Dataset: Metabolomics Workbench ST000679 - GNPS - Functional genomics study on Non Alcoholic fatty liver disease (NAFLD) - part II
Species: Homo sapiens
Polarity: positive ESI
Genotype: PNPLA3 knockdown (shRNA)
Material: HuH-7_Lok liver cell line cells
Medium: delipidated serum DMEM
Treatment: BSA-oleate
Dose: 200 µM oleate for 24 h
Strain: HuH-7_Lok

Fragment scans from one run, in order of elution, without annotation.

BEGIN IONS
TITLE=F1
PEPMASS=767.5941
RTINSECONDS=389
626.521 100
625.519 22
339.289 13
340.293 12
624.526 2
END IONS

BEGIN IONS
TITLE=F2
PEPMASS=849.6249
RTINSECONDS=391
625.516 100
849.621 54
734.570 42
748.527 10
339.286 7
184.074 6
END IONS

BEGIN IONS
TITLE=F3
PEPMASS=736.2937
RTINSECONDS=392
184.073 100
185.076 46
186.078 21
734.225 6
125.000 6
86.098 2
END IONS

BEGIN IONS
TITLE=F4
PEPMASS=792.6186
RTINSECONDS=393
651.534 100
734.571 36
184.073 14
607.556 11
606.554 2
END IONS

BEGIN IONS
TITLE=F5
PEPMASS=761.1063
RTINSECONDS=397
184.074 100
185.076 12
125.001 11
86.098 5
758.160 4
759.155 4
184.964 3
496.339 3
166.064 2
END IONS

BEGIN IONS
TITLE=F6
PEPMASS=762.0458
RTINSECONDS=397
184.074 100
185.076 33
125.000 9
759.163 4
86.098 4
186.077 3
END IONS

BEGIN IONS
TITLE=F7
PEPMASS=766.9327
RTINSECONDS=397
625.519 100
626.525 27
341.305 4
339.289 3
END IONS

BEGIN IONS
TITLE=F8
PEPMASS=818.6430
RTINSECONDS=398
760.587 100
818.640 19
184.073 12
677.549 5
633.573 2
END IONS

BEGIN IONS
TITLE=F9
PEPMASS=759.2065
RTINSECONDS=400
184.073 100
185.076 12
757.193 4
496.348 3
125.004 3
757.130 2
END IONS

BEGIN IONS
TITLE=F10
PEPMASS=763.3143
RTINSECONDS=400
184.073 100
185.076 41
186.077 28
761.159 4
187.080 4
748.584 3
760.583 3
124.999 3
END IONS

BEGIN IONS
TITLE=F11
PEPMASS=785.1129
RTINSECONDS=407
184.073 100
185.074 7
783.559 5
782.571 5
760.599 4
761.582 4
124.998 4
761.605 3
478.309 3
782.087 2
783.077 2
END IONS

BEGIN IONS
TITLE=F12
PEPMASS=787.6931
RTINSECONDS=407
184.073 100
185.075 40
785.091 22
125.000 10
523.358 6
184.962 5
184.856 4
86.098 4
522.353 4
505.346 4
604.538 3
504.344 2
166.063 2
END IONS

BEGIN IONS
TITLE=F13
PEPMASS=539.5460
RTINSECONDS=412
521.512 100
265.273 43
264.268 38
503.502 12
283.282 6
282.279 5
252.268 4
491.503 4
253.271 3
236.237 3
237.240 2
END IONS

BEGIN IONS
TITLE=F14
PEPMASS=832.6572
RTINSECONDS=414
774.604 100
184.073 12
604.539 7
745.558 6
END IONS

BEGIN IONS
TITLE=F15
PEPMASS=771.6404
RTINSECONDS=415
630.544 100
628.537 24
629.540 21
184.073 5
342.307 4
341.298 4
343.310 3
627.531 3
340.291 2
END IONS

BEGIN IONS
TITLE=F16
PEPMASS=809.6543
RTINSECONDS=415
809.651 100
184.073 27
626.514 1
750.523 1
791.649 1
604.529 1
END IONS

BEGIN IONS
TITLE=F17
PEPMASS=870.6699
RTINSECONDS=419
812.617 100
870.668 26
184.072 10
END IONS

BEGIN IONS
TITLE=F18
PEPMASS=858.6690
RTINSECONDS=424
800.619 100
858.658 39
184.073 11
771.576 7
630.549 7
799.523 6
675.527 5
END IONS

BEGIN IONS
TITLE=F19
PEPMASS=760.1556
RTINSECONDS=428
184.073 100
619.555 23
618.553 18
185.076 7
617.552 3
124.999 2
END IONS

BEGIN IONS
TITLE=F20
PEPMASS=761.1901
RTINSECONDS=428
184.073 100
185.075 19
620.560 13
619.554 7
186.077 4
618.554 4
125.000 2
END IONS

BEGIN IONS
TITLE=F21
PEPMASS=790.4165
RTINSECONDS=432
184.073 100
185.075 50
186.077 27
788.103 14
125.000 7
86.097 3
525.376 3
END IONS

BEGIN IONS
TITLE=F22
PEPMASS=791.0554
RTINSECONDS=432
184.073 100
185.076 32
186.077 14
124.999 5
788.100 3
END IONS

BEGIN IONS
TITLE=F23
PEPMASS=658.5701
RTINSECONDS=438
339.289 100
641.512 90
311.258 83
337.274 45
623.507 45
359.260 19
361.272 18
285.221 17
387.288 14
287.238 10
267.209 9
313.253 9
269.227 7
201.163 6
203.182 5
295.241 5
335.262 4
187.148 4
121.102 4
313.274 4
135.115 3
171.115 3
159.115 3
185.132 3
549.467 3
131.086 2
145.098 2
199.148 2
END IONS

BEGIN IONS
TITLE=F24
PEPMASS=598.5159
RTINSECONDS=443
563.491 100
327.268 31
521.461 21
340.295 18
353.268 18
581.510 17
335.298 16
312.259 15
341.299 15
381.297 11
300.260 11
313.268 10
326.278 9
339.297 7
299.255 7
338.275 6
325.267 5
298.248 5
562.501 5
311.259 5
299.236 4
301.266 4
299.214 4
328.290 4
311.272 4
211.210 4
352.287 3
314.275 3
END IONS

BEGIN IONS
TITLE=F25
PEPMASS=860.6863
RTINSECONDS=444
802.634 100
860.683 35
184.073 10
632.569 2
END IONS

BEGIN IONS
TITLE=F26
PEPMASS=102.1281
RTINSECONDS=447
102.129 100
60.046 53
60.083 19
84.083 3
58.068 3
74.097 2
57.076 1
61.069 1
END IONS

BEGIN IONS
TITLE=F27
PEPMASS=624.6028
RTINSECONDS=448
353.269 100
589.510 41
547.473 39
624.600 22
381.298 19
325.239 13
607.523 12
327.279 6
326.276 6
339.283 6
340.292 6
312.262 5
325.268 5
237.221 4
338.274 4
341.293 4
324.264 4
352.295 3
59.062 3
313.270 3
606.588 3
311.262 3
548.544 2
END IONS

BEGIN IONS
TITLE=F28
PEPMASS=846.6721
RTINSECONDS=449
788.618 100
705.579 66
184.072 34
661.607 10
END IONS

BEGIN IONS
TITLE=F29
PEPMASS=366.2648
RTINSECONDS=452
88.114 100
279.087 4
102.095 2
349.262 2
181.061 2
END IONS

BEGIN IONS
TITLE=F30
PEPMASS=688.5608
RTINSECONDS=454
495.406 100
671.539 84
341.298 64
607.387 49
495.262 46
342.305 43
653.532 41
340.297 37
551.319 31
663.473 28
313.248 25
663.446 21
503.316 18
653.473 18
339.286 18
343.290 16
387.293 15
280.157 15
671.495 14
439.197 14
386.279 13
341.317 12
573.488 12
314.249 12
312.250 12
388.284 11
313.282 8
295.236 8
END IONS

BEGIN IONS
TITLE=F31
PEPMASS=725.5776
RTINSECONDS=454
665.460 100
725.568 33
609.401 15
664.464 8
553.331 7
497.277 5
552.339 5
608.411 4
496.268 3
608.383 3
663.452 2
495.266 2
652.430 2
END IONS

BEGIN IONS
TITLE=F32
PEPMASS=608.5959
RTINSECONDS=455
339.289 100
573.486 60
496.268 41
552.332 40
309.241 17
440.204 15
495.265 11
591.498 9
551.329 7
341.304 7
313.275 6
285.243 5
439.201 4
383.141 4
575.518 4
384.144 4
311.260 3
328.089 3
217.190 3
337.282 2
590.586 2
337.263 2
END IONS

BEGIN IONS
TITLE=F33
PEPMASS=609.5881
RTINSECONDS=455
575.504 100
339.288 87
311.257 39
574.492 27
340.293 24
593.518 11
553.331 11
313.272 9
337.271 9
496.267 7
497.278 7
309.238 5
592.496 5
310.243 4
355.067 4
342.309 2
552.335 2
497.251 2
END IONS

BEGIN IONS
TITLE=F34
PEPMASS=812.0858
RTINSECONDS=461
184.074 100
627.533 45
671.591 26
752.579 26
787.667 21
628.598 17
809.640 15
753.557 13
788.670 11
627.579 9
750.581 8
795.678 7
649.648 7
629.540 6
753.512 5
670.582 5
751.569 5
777.598 5
185.077 5
341.301 4
794.638 3
776.576 3
631.632 3
753.597 3
776.616 3
649.610 3
146.980 2
809.615 2
END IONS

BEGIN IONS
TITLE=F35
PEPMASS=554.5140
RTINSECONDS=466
335.295 100
554.518 87
537.492 51
291.268 24
273.259 16
397.329 13
265.271 7
536.536 7
397.345 6
379.311 4
264.265 3
123.113 3
207.217 3
149.136 2
161.131 2
266.279 2
193.193 2
END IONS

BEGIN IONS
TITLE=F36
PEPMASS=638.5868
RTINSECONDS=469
603.527 100
340.294 26
339.287 20
341.295 19
621.535 18
338.278 8
313.272 4
337.276 4
365.304 4
602.531 3
367.306 2
314.278 2
312.260 2
END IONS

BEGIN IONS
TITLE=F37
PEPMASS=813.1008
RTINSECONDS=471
184.073 100
794.673 70
632.623 24
795.685 11
265.272 11
671.601 10
753.598 10
264.268 10
631.623 8
672.598 6
614.613 6
629.604 5
266.275 3
630.615 3
811.087 3
613.609 2
627.544 2
END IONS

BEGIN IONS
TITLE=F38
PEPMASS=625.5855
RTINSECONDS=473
590.524 100
340.294 33
339.290 27
326.278 14
325.274 13
608.528 8
313.271 5
314.279 4
328.292 3
327.289 3
352.296 2
351.289 2
589.519 2
354.309 2
END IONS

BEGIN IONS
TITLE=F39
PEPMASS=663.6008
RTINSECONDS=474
628.540 100
646.550 69
607.392 32
340.294 31
339.290 29
551.329 24
495.266 24
364.294 19
363.290 15
392.322 9
311.258 9
366.308 8
439.202 8
312.261 8
365.304 6
289.251 6
391.321 5
290.255 5
337.276 5
338.279 4
313.273 4
271.242 4
390.310 3
314.278 3
272.246 3
383.141 3
627.537 2
645.552 2
END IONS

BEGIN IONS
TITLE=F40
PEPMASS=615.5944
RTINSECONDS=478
580.529 100
341.296 28
315.280 27
314.277 25
340.293 22
342.299 16
316.283 13
313.273 11
598.541 10
339.289 8
578.521 8
579.527 6
END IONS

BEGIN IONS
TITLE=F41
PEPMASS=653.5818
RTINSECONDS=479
576.507 100
382.303 100
354.272 95
353.268 81
381.299 74
59.063 36
635.618 21
618.550 18
575.505 9
636.532 9
265.254 5
237.220 4
266.252 4
340.295 4
617.600 4
341.298 3
603.543 3
636.563 3
339.291 3
135.117 2
548.477 2
END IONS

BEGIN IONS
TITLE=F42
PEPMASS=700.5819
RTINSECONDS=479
700.586 100
618.513 30
665.544 20
683.561 19
377.306 12
327.290 9
337.268 3
665.584 3
363.281 3
617.507 3
553.503 3
683.598 3
353.310 3
379.316 3
591.508 2
413.305 2
337.288 2
341.283 2
135.120 2
211.147 2
426.334 2
365.305 2
403.315 2
602.516 2
415.322 2
245.216 2
391.326 2
599.509 1
END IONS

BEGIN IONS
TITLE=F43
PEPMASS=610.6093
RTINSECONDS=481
575.504 100
339.289 63
311.257 41
341.306 17
313.275 15
593.513 11
270.241 7
610.614 6
337.271 6
577.530 5
309.247 4
237.223 3
592.602 3
121.101 2
288.259 2
END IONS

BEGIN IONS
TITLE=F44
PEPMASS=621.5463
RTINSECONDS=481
603.577 100
339.290 89
621.549 70
236.237 27
237.241 18
585.580 13
265.255 8
254.247 4
529.497 4
573.584 3
255.252 3
224.236 3
264.269 2
247.240 2
END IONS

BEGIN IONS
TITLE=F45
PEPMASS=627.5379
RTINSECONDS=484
592.538 100
340.293 35
328.293 35
327.289 32
339.290 32
610.549 9
591.536 3
341.303 2
END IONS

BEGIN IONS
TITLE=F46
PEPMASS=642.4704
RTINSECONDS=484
607.549 100
341.296 45
342.299 38
340.292 30
343.302 15
606.544 12
625.558 12
605.542 11
339.289 9
END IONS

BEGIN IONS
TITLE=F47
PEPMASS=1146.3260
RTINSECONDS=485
1146.327 100
355.071 11
371.100 10
1111.306 9
429.086 8
445.121 8
835.679 5
341.015 4
1111.267 4
503.102 3
281.052 3
836.152 2
835.631 2
836.172 2
1095.229 2
1129.784 2
835.162 1
577.159 1
415.038 1
369.111 1
836.663 1
833.005 1
267.005 1
836.234 1
221.080 1
519.130 1
519.152 1
873.194 1
END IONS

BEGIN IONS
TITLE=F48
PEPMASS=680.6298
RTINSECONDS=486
663.453 100
607.389 34
551.329 24
495.266 20
439.201 4
603.533 3
59.063 3
END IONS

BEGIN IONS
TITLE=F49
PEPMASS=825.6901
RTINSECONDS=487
825.683 100
807.689 62
645.637 22
766.605 13
684.601 12
627.627 6
642.613 4
278.283 4
644.637 4
663.647 3
264.269 3
279.286 3
265.272 2
END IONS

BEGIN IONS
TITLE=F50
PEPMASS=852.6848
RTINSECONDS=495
852.693 100
711.628 24
793.629 15
669.638 7
184.073 3
423.385 2
792.627 1
668.634 1
END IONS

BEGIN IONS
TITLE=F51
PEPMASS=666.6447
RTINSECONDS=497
631.558 100
649.569 22
367.291 10
341.300 10
340.293 9
314.277 7
342.308 7
395.315 6
365.298 6
339.289 6
364.293 5
366.310 5
392.323 5
313.273 5
575.501 5
648.629 5
381.301 4
393.328 4
343.311 4
630.557 4
315.280 3
629.547 3
589.519 2
363.290 2
END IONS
